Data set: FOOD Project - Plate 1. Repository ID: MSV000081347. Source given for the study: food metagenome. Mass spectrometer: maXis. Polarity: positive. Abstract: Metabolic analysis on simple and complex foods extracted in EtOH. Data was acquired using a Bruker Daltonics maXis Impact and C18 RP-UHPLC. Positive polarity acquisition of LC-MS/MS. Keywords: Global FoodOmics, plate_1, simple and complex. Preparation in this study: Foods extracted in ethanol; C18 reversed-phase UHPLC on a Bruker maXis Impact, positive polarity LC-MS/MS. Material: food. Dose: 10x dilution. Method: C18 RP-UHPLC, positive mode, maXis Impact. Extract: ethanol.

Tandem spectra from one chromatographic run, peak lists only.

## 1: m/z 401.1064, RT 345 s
327.0865 = 5
355.0850 = 5
370.0432 = 5
371.0598 = 9
373.0912 = 100
374.0947 = 14
388.1140 = 11

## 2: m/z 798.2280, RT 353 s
380.0889 = 6
395.1094 = 56
396.1132 = 11
425.1220 = 18
426.1061 = 100
427.1100 = 27
428.1126 = 5

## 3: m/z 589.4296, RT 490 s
80.9464 = 5
411.3619 = 12
519.2548 = 5
589.4304 = 100

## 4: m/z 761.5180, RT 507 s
184.0730 = 73
185.0783 = 4
283.2669 = 3
758.5623 = 6
761.5188 = 100

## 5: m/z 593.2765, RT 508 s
310.3115 = 7
461.2210 = 4
474.2462 = 3
533.2546 = 18
534.2570 = 10
593.2748 = 100

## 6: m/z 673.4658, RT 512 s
673.3644 = 4
673.4654 = 100

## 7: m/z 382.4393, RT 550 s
381.3290 = 5
382.3587 = 4
382.4406 = 100

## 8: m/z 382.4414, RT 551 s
382.3372 = 3
382.4404 = 100

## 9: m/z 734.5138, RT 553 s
734.3669 = 2
734.5179 = 100

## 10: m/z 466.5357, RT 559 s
466.4627 = 5
466.5347 = 100

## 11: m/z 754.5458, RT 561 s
184.0730 = 18
754.5451 = 100

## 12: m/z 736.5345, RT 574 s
736.5341 = 100
